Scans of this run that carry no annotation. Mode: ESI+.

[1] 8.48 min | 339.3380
83.081;532
85.097;830
97.091;636
112.121;727
115.086;675
134.999;921
149.138;597
169.189;610
182.147;688
184.894;817
193.052;532
208.995;778
235.938;623
256.263;597
258.266;623
258.912;597
296.153;610
296.327;571
331.272;545
337.091;701
337.226;571
339.336;999

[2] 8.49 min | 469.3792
184.897;229
187.003;193
188.100;179
196.077;215
217.094;233
231.906;215
242.844;179
244.101;193
264.191;175
284.111;197
287.173;202
288.187;242
294.888;166
306.318;193
329.274;184
338.984;193
360.344;215
421.412;206
449.428;197
466.326;184
467.262;170
469.378;999

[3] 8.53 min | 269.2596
111.115;349
172.095;261
197.173;331
209.156;238
212.108;209
226.082;285
226.157;232
227.138;256
238.127;273
238.158;261
247.023;226
269.258;999

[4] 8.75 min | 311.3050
90.977;329
97.099;293
143.123;413
147.982;197
171.153;317
174.945;239
183.103;197
184.894;251
189.100;293
197.067;275
207.077;251
243.943;311
244.841;329
249.266;144
267.284;269
269.303;191
270.315;138
271.162;293
294.278;311
303.278;395
309.206;197
311.310;999

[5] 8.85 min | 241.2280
97.037;19
117.873;19
129.103;220
137.129;204
167.073;231
172.093;150
178.955;154
182.818;104
184.892;143
186.110;174
224.167;166
226.130;170
226.965;19
241.230;999

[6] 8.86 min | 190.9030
87.043;984
101.063;738
106.060;707
107.021;646
119.053;753
131.083;722
133.101;738
145.837;707
164.082;630
171.122;999

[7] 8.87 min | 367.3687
85.103;378
93.071;472
125.129;433
156.176;433
185.119;354
224.203;362
225.216;354
280.296;425
284.296;338
294.220;409
300.863;346
320.890;417
321.332;440
323.360;448
338.093;425
344.842;503
349.349;425
350.372;370
357.851;464
365.302;417
365.354;425
367.369;999

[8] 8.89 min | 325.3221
97.103;99
105.072;81
117.087;80
125.031;111
139.145;91
143.108;81
158.966;72
162.132;78
169.195;78
227.205;72
233.071;93
253.300;86
256.971;109
257.035;93
269.121;94
276.043;81
282.158;75
282.277;73
283.000;72
315.857;72
323.149;90
325.323;999

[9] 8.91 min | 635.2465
124.086;276
129.101;271
216.919;394
242.845;369
247.211;320
297.884;231
301.895;236
323.027;217
342.803;231
346.786;320
373.184;217
459.142;251
498.914;217
507.415;217
533.066;290
592.250;221
597.390;221
626.215;217
627.375;251
632.829;295
633.435;389
635.247;999

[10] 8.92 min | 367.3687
114.128;245
165.169;185
170.068;291
175.108;185
182.902;270
189.128;232
197.168;253
199.969;228
225.240;190
235.210;341
241.110;232
242.922;198
275.234;228
324.133;257
324.365;240
327.240;223
337.289;194
338.166;194
351.355;211
365.135;185
365.352;249
367.370;999

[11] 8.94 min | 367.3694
109.117;305
137.131;243
139.115;357
140.141;259
145.077;362
167.106;248
183.152;295
191.107;223
198.196;233
199.961;233
237.220;259
259.184;248
266.209;290
287.041;233
291.270;243
305.319;238
308.330;212
320.265;269
323.315;336
338.286;290
355.061;254
367.367;999

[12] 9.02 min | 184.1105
85.040;406
117.112;255
117.976;406
123.015;443
125.063;248
126.091;315
131.964;323
138.025;398
143.959;654
159.168;38
161.968;999
169.075;353
179.987;346

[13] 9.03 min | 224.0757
80.945;999
88.915;67
95.027;864
98.919;635
117.981;405
143.958;540
153.042;486
161.973;783
199.988;351
207.187;661
224.074;945

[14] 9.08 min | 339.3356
135.001;148
179.896;17
185.163;144
197.222;103
216.063;96
224.077;227
241.105;17
241.182;275
250.015;17
266.104;141
267.224;76
270.968;223
280.262;155
292.262;203
295.864;17
307.898;62
321.311;158
325.248;86
337.232;65
337.322;316
339.338;999

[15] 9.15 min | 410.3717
87.975;172
183.197;240
198.957;172
210.223;155
216.921;164
218.916;161
221.030;166
224.207;187
253.109;152
263.838;158
280.222;169
292.267;190
294.157;172
321.314;175
338.352;251
349.328;164
376.323;479
379.363;158
393.350;216
394.353;193
408.342;187
410.373;999

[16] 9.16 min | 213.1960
95.043;319
120.087;314
129.044;234
140.049;367
195.125;138
213.197;999

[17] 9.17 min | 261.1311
91.037;7
106.037;100
107.966;93
123.939;70
124.890;7
126.028;101
137.060;111
146.897;7
151.120;66
157.073;63
187.843;7
193.034;96
198.148;7
203.036;53
232.248;7
259.119;77
261.131;999

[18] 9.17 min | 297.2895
80.950;314
90.975;379
95.087;401
163.001;350
164.043;262
168.094;248
175.097;372
184.887;87
185.109;241
195.123;292
200.142;321
210.091;292
224.073;430
227.950;372
240.149;387
252.875;233
253.875;379
259.061;467
277.169;190
280.126;211
295.288;408
297.288;999

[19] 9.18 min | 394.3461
90.976;310
129.048;396
135.001;241
176.140;310
190.189;350
221.933;241
226.954;632
228.891;270
228.981;241
251.167;339
258.905;264
266.276;258
267.292;339
280.133;304
324.270;299
337.210;270
350.375;413
350.869;258
373.104;281
379.340;241
392.360;494
394.349;999

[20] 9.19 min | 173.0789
82.088;132
173.079;999

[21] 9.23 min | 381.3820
90.974;155
107.963;159
111.124;244
121.012;216
161.027;187
179.001;178
180.187;165
197.172;219
216.922;181
245.188;184
247.063;165
252.982;219
295.249;171
296.124;181
296.867;152
310.311;162
337.320;178
338.341;238
348.288;178
364.322;168
379.309;165
381.383;999

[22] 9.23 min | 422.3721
90.977;653
93.064;372
107.964;353
150.027;300
158.962;431
176.066;359
195.123;405
218.196;333
218.922;307
226.947;999
227.152;418
238.215;327
242.856;313
284.160;300
288.946;313
294.944;633
349.325;490
361.377;366
379.336;313
393.356;359
420.232;418
422.375;614

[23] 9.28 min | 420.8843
90.977;429
97.107;429
180.142;275
197.980;301
207.021;327
209.201;333
216.922;999
218.914;314
222.191;301
226.951;474
240.966;378
273.100;327
284.814;288
286.161;275
321.295;307
341.234;301
349.329;378
351.339;295
352.898;371
419.158;544
419.182;327
419.268;295

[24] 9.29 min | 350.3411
109.104;60
111.113;61
121.100;52
123.121;91
164.816;68
167.139;58
170.144;64
184.207;63
196.149;64
205.024;74
205.189;53
207.213;66
208.173;68
210.189;57
233.234;64
253.219;59
284.814;64
315.043;55
321.314;109
322.312;93
333.313;94
350.341;999

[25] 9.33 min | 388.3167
162.020;520
162.048;408
176.043;459
182.890;479
190.922;377
206.913;377
207.016;418
217.964;377
226.123;438
243.113;428
251.032;418
261.753;449
275.121;408
300.113;387
300.192;387
319.199;560
320.874;449
340.349;459
343.316;408
371.223;703
386.290;571
388.319;999

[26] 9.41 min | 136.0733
125.115;999

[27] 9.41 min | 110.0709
93.042;245
110.071;999

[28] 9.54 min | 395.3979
90.975;885
95.089;430
129.103;560
133.084;382
151.145;406
186.158;414
227.090;471
235.904;390
252.123;382
256.992;503
305.323;455
327.001;503
337.225;406
348.301;430
350.344;357
353.279;366
380.286;366
393.202;528
393.229;455
393.322;430
393.375;650
395.397;999

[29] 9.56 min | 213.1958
94.063;531
145.038;543
169.091;271
172.087;395
174.107;617
190.985;370
192.177;654
195.115;605
196.133;370
197.133;309
213.196;999

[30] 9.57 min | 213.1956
130.083;183
130.103;234
138.089;204
153.939;200
154.053;140
154.073;174
170.973;179
211.055;162
211.147;200
211.205;47
213.196;999

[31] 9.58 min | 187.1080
98.099;829
117.957;477
118.966;988
119.975;715
127.971;692
129.100;386
129.965;386
138.920;148
145.957;500
147.095;749
163.965;999
181.991;340
184.224;443
187.104;340

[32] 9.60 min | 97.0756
96.342;174
97.075;999
97.164;56

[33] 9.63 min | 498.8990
80.945;233
158.965;233
184.888;239
193.195;299
224.080;250
226.953;999
229.108;271
235.096;380
247.188;233
248.208;233
277.113;310
294.924;261
332.891;239
360.309;326
362.930;233
362.964;320
371.162;565
373.109;342
430.925;271
431.916;277
455.369;239
497.374;255

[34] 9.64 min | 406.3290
132.993;171
153.104;158
182.192;125
183.057;142
198.190;109
211.182;105
221.176;135
250.181;211
266.174;152
268.963;129
274.182;175
280.892;145
291.246;158
295.277;158
334.151;109
360.323;491
361.322;115
362.316;168
374.704;142
404.289;145
404.392;185
406.329;999

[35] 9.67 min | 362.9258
90.975;310
98.920;390
145.003;195
158.962;634
168.014;195
177.113;170
181.059;185
206.902;355
225.194;210
226.952;999
228.948;280
233.018;215
240.011;255
242.129;230
251.228;245
255.112;175
295.052;260
319.278;235
322.348;205
333.265;220
361.146;679
361.280;335

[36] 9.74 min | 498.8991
141.074;230
158.962;599
175.068;222
177.113;194
216.936;235
224.080;287
226.953;999
226.988;259
274.185;206
274.894;283
295.007;226
301.720;243
313.176;210
329.241;202
362.923;190
374.316;206
455.354;206
455.425;214
461.264;230
490.810;206
497.324;243
497.373;267

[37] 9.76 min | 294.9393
83.021;116
85.060;111
90.975;732
110.070;165
125.131;111
158.962;346
159.962;181
161.017;143
174.094;127
179.122;95
184.051;49
184.894;95
196.205;149
212.122;86
226.951;999
227.072;46
227.159;24
234.085;103
237.106;92
250.139;154
253.274;95
277.160;113

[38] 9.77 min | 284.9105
80.945;245
82.945;272
90.974;442
124.085;401
170.062;353
179.196;333
181.099;408
202.103;251
216.920;999
217.088;469
217.909;292
223.087;251
224.080;231
225.081;367
233.893;462
238.876;333
240.911;292
244.150;347
261.891;320
263.900;265
283.113;320
283.274;285

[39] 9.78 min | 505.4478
127.152;788
158.975;688
162.066;733
177.118;577
178.978;588
219.176;710
230.968;599
237.146;533
238.087;655
253.138;744
254.062;733
255.945;511
265.201;577
279.199;577
299.955;533
301.100;577
326.024;522
344.305;566
411.194;577
467.356;999
502.357;621
503.335;810

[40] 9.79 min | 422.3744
80.949;265
90.976;599
99.062;320
128.104;240
134.999;305
180.960;230
216.928;485
218.928;255
224.076;315
240.060;320
267.244;255
292.265;509
349.341;240
350.343;260
351.354;280
352.899;255
376.319;475
377.327;345
380.417;245
381.237;265
420.298;245
422.380;999

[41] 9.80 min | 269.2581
111.117;146
125.126;139
135.002;128
142.054;143
142.170;109
155.054;188
156.949;143
172.095;139
185.105;131
194.036;19
195.134;222
200.078;53
212.131;199
225.114;135
226.129;135
228.152;135
254.173;248
269.259;999

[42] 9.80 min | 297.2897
80.945;123
90.974;74
98.983;82
144.111;110
151.111;96
159.965;82
161.013;125
161.035;96
172.111;112
173.130;108
184.892;92
184.910;118
190.829;82
191.095;94
200.121;114
209.084;98
226.952;118
236.204;96
252.793;176
254.276;116
279.132;92
297.290;999

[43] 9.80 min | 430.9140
90.976;395
133.089;201
150.930;235
158.964;596
161.020;218
181.163;252
200.957;160
216.918;256
217.191;180
218.920;214
219.170;176
223.925;193
226.954;999
255.891;185
294.936;315
295.103;281
298.985;201
328.805;185
362.928;189
363.927;164
428.239;206
429.330;168

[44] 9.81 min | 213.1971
94.065;197
97.101;221
109.102;178
144.988;240
169.080;202
169.836;322
171.137;264
195.088;192
196.091;183
213.196;999

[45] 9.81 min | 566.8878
90.976;313
100.110;269
123.091;340
124.090;313
135.008;329
158.962;461
180.094;362
225.965;252
226.950;999
227.951;291
228.994;258
244.968;274
294.938;450
304.109;296
305.862;296
362.925;511
386.844;296
427.869;247
430.909;642
475.840;252
499.464;285
564.317;247

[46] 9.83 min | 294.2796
90.977;318
96.015;157
152.046;151
158.965;554
193.063;183
197.117;157
207.168;115
209.139;193
224.080;193
226.953;999
227.144;79
227.165;118
227.953;128
233.189;157
235.120;118
254.139;88
265.252;141
267.200;210
270.115;190
276.102;190
292.268;95
294.279;403

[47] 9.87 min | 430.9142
90.975;165
158.965;493
184.975;135
226.951;999
227.953;200
228.218;161
230.084;123
250.856;135
294.939;123
296.991;129
304.945;102
314.000;132
361.231;93
362.917;233
363.006;102
407.256;126
428.305;99
428.342;108
428.741;111
429.289;108
429.316;93
429.368;180

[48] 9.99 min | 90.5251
78.999;148
79.017;641
80.020;53
87.000;54
88.003;249
88.023;999
89.015;55

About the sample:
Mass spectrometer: maXis
Run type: blank
Method: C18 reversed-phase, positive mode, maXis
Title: Skin of the Hadza - C18-LC-MS/MS Positive Polarity
MassIVE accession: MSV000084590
